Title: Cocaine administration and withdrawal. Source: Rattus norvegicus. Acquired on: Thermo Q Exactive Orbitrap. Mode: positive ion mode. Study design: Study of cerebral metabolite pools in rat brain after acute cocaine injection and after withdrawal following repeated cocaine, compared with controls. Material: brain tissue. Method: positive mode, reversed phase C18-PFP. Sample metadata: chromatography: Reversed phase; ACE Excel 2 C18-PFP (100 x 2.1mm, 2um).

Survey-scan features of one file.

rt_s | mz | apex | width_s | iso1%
32 | 146.2 | 7.7e5 | 4 | -
33 | 150.9 | 3.8e6 | 4 | 18
33 | 164.8 | 1.1e6 | 4 | -
33 | 219.9 | 4.5e5 | 4 | -
33 | 178.8 | 3.7e5 | 3 | -
33 | 166.0 | 3.6e5 | 3 | -
33 | 233.9 | 1.8e5 | 4 | -
33 | 180.9 | 1.8e5 | 4 | -
33 | 149.1 | 1.7e5 | 4 | -
33 | 246.8 | 1.7e5 | 4 | -
33 | 120.2 | 1.3e5 | 4 | -
34 | 123.0 | 7.6e6 | 4 | 15
34 | 136.9 | 2.1e6 | 4 | 18
34 | 105.1 | 1.5e6 | 4 | 13
34 | 218.8 | 1.4e6 | 4 | -
34 | 119.1 | 6.7e5 | 4 | -
34 | 138.9 | 6.6e5 | 4 | -
34 | 133.1 | 5.6e5 | 4 | 15
34 | 166.9 | 5.3e5 | 4 | -
34 | 220.9 | 4.6e5 | 4 | 20
34 | 103.3 | 3.8e5 | 4 | -
34 | 232.8 | 4.6e5 | 4 | -
34 | 234.8 | 2.8e5 | 3 | 21
34 | 89.3 | 2.1e5 | 3 | -
34 | 121.1 | 2.0e5 | 4 | -
35 | 304.5 | 1.4e5 | 4 | -
35 | 147.2 | 2.1e6 | 2 | 10
37 | 578.8 | 1.4e5 | 3 | -
37 | 107.1 | 5.6e5 | 3 | 6
37 | 191.0 | 5.3e5 | 3 | 9
37 | 168.9 | 4.6e5 | 3 | -
37 | 207.0 | 2.6e5 | 3 | 21
37 | 274.9 | 2.6e5 | 2 | -
37 | 342.8 | 2.2e5 | 2 | -
37 | 494.7 | 1.8e5 | 2 | 15
37 | 326.8 | 1.8e5 | 2 | -
37 | 478.7 | 1.8e5 | 2 | 14
37 | 562.7 | 1.7e5 | 2 | 23
37 | 243.0 | 1.6e5 | 3 | -
37 | 358.8 | 1.5e5 | 2 | -
37 | 290.9 | 1.5e5 | 2 | -
37 | 510.8 | 1.4e5 | 2 | 18
37 | 426.7 | 1.3e5 | 4 | -
37 | 630.6 | 1.3e5 | 2 | -
37 | 546.7 | 1.3e5 | 3 | -
38 | 410.7 | 1.7e5 | 2 | -
38 | 213.1 | 4.9e5 | 2 | -
38 | 194.1 | 2.3e5 | 2 | -
38 | 189.2 | 1.8e5 | 3 | -
38 | 280.8 | 1.4e5 | 2 | -
38 | 296.8 | 1.3e5 | 2 | -
38 | 912.1 | 1.2e5 | 2 | 51
38 | 178.2 | 1.2e5 | 3 | -
39 | 197.2 | 2.3e5 | 1 | -
39 | 128.2 | 1.9e5 | 1 | -
39 | 349.0 | 1.9e5 | 2 | -
39 | 164.1 | 1.6e5 | 2 | -
39 | 246.2 | 1.5e5 | 1 | -
39 | 175.2 | 8.2e6 | 2 | 9
39 | 104.2 | 2.3e6 | 2 | 6
39 | 156.2 | 1.4e6 | 2 | 8
39 | 170.1 | 8.6e5 | 1 | 16
39 | 222.1 | 6.4e5 | 1 | -
39 | 206.1 | 3.9e5 | 1 | -
39 | 337.2 | 1.3e5 | 1 | -
39 | 238.1 | 1.2e5 | 1 | -
39 | 90.1 | 7.2e6 | 2 | 4
39 | 133.2 | 5.6e5 | 1 | -
39 | 367.2 | 5.4e5 | 1 | -
39 | 142.1 | 3.7e5 | 1 | -
39 | 126.1 | 2.4e5 | 1 | -
39 | 398.9 | 2.4e5 | 1 | 18
39 | 324.9 | 2.1e5 | 1 | -
39 | 308.9 | 1.6e5 | 1 | -
39 | 329.8 | 1.3e5 | 2 | 29
39 | 134.2 | 1.2e5 | 1 | -
40 | 184.1 | 9.2e6 | 2 | 6
40 | 147.1 | 5.1e6 | 2 | -
40 | 216.1 | 8.4e5 | 3 | 6
40 | 215.2 | 1.2e5 | 2 | -
40 | 277.0 | 2.4e5 | 2 | -
40 | 130.2 | 1.3e5 | 2 | -
40 | 258.2 | 6.3e6 | 2 | 9
40 | 162.2 | 4.9e6 | 2 | 11
40 | 120.1 | 7.5e5 | 2 | -
40 | 132.2 | 4.2e5 | 2 | -
40 | 270.0 | 1.4e5 | 3 | 14
41 | 148.1 | 6.0e6 | 2 | 6
41 | 198.1 | 8.9e5 | 3 | 12
41 | 335.0 | 3.9e5 | 3 | 10
41 | 349.9 | 3.3e5 | 2 | 18
41 | 327.6 | 3.0e5 | 2 | -
41 | 357.0 | 2.5e5 | 3 | -
41 | 202.1 | 1.6e5 | 3 | -
41 | 265.1 | 1.2e5 | 2 | -
42 | 121.2 | 4.6e5 | 2 | 5
42 | 169.2 | 3.8e5 | 4 | -
42 | 248.1 | 2.6e5 | 2 | 14
42 | 241.0 | 2.1e5 | 2 | 11
42 | 342.9 | 1.6e5 | 4 | -
